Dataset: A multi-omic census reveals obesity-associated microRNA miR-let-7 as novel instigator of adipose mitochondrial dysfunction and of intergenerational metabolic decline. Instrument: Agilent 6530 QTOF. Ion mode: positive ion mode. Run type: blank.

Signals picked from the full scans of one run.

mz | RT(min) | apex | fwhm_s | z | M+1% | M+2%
156.043 | 0.87 | 5.6e3 | 2 | - | - | -
64.016 | 0.88 | 4.7e4 | 2 | - | - | -
430.914 | 0.88 | 1.0e4 | 2 | - | - | -
634.875 | 0.88 | 5.6e3 | 1 | - | - | -
770.850 | 0.88 | 4.5e3 | 2 | - | - | -
838.837 | 0.88 | 4.5e3 | 2 | - | - | -
128.068 | 0.89 | 1.8e5 | 2 | 1 | 5 | -
122.079 | 0.89 | 1.1e4 | 4 | 1 | 8 | -
181.025 | 0.89 | 5.9e3 | 1 | - | - | -
241.132 | 0.89 | 5.6e3 | 2 | - | - | -
177.134 | 0.89 | 3.6e3 | 2 | - | - | -
219.150 | 0.90 | 4.0e3 | 2 | - | - | -
106.087 | 0.90 | 2.4e6 | 3 | 1 | 5 | 1
88.076 | 0.90 | 6.6e4 | 3 | 1 | 5 | -
70.066 | 0.90 | 1.6e4 | 3 | 1 | 6 | -
164.930 | 0.90 | 4.4e3 | 2 | - | - | -
142.948 | 0.91 | 9.1e3 | 3 | - | - | -
262.907 | 0.91 | 5.5e3 | 2 | - | - | -
248.027 | 0.91 | 5.1e3 | 2 | - | - | -
104.107 | 0.91 | 8.6e4 | 3 | 1 | 6 | -
346.003 | 0.91 | 6.2e3 | 2 | - | - | -
148.096 | 0.92 | 2.0e4 | 3 | - | - | -
130.085 | 0.92 | 5.3e3 | 4 | - | - | -
149.096 | 0.92 | 3.6e3 | 3 | - | - | -
186.053 | 0.92 | 1.2e4 | 2 | 1 | 6 | -
348.857 | 0.92 | 5.1e3 | 3 | - | - | -
416.873 | 0.92 | 4.3e3 | 2 | - | - | -
98.985 | 0.93 | 8.5e4 | 3 | - | - | -
120.066 | 0.93 | 4.1e4 | 3 | - | - | -
291.907 | 0.93 | 8.3e3 | 4 | - | - | -
162.112 | 0.94 | 3.8e3 | 3 | - | - | -
131.081 | 0.95 | 1.5e4 | 3 | 1 | 10 | -
157.097 | 0.95 | 8.8e3 | 3 | 1 | 14 | -
118.086 | 0.95 | 2.8e4 | 3 | 1 | 8 | -
335.162 | 0.95 | 2.1e4 | 2 | 1 | 17 | -
136.096 | 0.95 | 1.0e4 | 3 | 1 | 9 | -
193.930 | 0.95 | 8.8e3 | 6 | - | - | -
334.166 | 0.95 | 5.4e3 | 2 | - | - | -
307.164 | 0.95 | 4.0e3 | 1 | - | - | -
177.957 | 0.95 | 3.8e3 | 5 | - | - | -
281.170 | 0.96 | 6.4e3 | 3 | 1 | 18 | -
164.092 | 0.96 | 2.2e5 | 3 | 1 | 8 | 2
277.157 | 0.97 | 3.9e3 | 4 | 1 | 17 | -
134.081 | 0.97 | 1.0e4 | 4 | 1 | 9 | -
116.071 | 0.97 | 5.5e3 | 6 | - | - | -
162.076 | 0.99 | 1.0e4 | 3 | - | - | -
150.112 | 0.99 | 8.9e3 | 3 | 1 | 8 | -
192.087 | 1.01 | 4.7e3 | 3 | - | - | -
187.037 | 1.02 | 1.1e4 | 3 | - | - | -
265.140 | 1.03 | 2.4e4 | 2 | 1 | 14 | -
249.145 | 1.03 | 1.0e4 | 2 | 1 | 15 | -
133.074 | 1.03 | 6.0e3 | 2 | - | - | -
180.123 | 1.04 | 1.5e4 | 3 | 1 | 11 | -
148.097 | 1.07 | 1.1e4 | 4 | - | - | -
120.066 | 1.09 | 5.8e3 | 3 | - | - | -
158.962 | 1.12 | 6.1e3 | 169 | - | - | -
158.003 | 1.14 | 1.9e4 | 214 | - | - | -
319.159 | 1.18 | 9.6e3 | 4 | 1 | 15 | -
171.074 | 1.20 | 3.9e4 | 4 | 1 | 7 | 2
132.066 | 1.20 | 3.7e3 | 4 | - | - | -
149.092 | 1.20 | 2.6e4 | 4 | - | - | -
148.061 | 1.21 | 4.0e3 | 5 | - | - | -
134.081 | 1.24 | 1.6e5 | 5 | 1 | 6 | -
156.063 | 1.24 | 7.7e4 | 5 | 1 | 6 | -
116.071 | 1.24 | 1.8e4 | 5 | 1 | 7 | -
289.137 | 1.24 | 7.2e3 | 4 | - | - | -
218.034 | 1.24 | 3.6e3 | 5 | - | - | -
234.006 | 1.24 | 6.0e3 | 5 | - | - | -
107.031 | 1.24 | 3.9e3 | 5 | - | - | -
86.097 | 1.27 | 5.7e3 | 3 | - | - | -
192.159 | 1.31 | 1.8e4 | 2 | 1 | 11 | 2
116.106 | 1.31 | 3.6e3 | 2 | - | - | -
275.161 | 1.32 | 5.8e3 | 2 | - | - | -
123.080 | 1.33 | 3.2e4 | 2 | 1 | 11 | -
294.017 | 1.33 | 1.1e4 | 2 | - | - | -
249.145 | 1.33 | 4.1e3 | 2 | - | - | -
413.111 | 1.33 | 1.2e4 | 2 | 1 | 14 | -
102.128 | 1.33 | 8.1e3 | 2 | - | - | -
308.033 | 1.34 | 7.7e4 | 2 | 1 | 6 | 1
231.063 | 1.34 | 2.9e4 | 2 | 1 | 9 | -
330.014 | 1.34 | 1.7e4 | 2 | 1 | 11 | -
253.045 | 1.34 | 6.8e3 | 2 | - | - | -
284.982 | 1.34 | 4.4e3 | 2 | - | - | -
489.067 | 1.34 | 7.3e3 | 2 | - | - | -
160.060 | 1.35 | 4.1e4 | 2 | 1 | 9 | -
177.087 | 1.35 | 6.1e3 | 2 | - | - | -
183.042 | 1.35 | 3.9e3 | 3 | - | - | -
341.095 | 1.35 | 4.1e4 | 2 | 1 | 14 | -
182.042 | 1.35 | 3.6e4 | 3 | - | - | -
198.016 | 1.35 | 6.4e3 | 2 | - | - | -
343.111 | 1.37 | 7.7e3 | 2 | 1 | 16 | -
184.058 | 1.38 | 4.4e4 | 2 | 1 | 7 | -
162.076 | 1.38 | 3.8e4 | 2 | 1 | 7 | -
116.071 | 1.38 | 2.8e4 | 2 | 1 | 6 | -
144.065 | 1.38 | 1.4e4 | 2 | - | - | -
345.127 | 1.38 | 1.3e4 | 2 | 1 | 16 | -
104.071 | 1.39 | 1.4e4 | 2 | 1 | 9 | -
224.149 | 1.39 | 2.4e4 | 2 | 1 | 13 | -
158.153 | 1.40 | 4.6e3 | 2 | 1 | 21 | -
114.066 | 1.42 | 5.4e3 | 169 | - | - | -
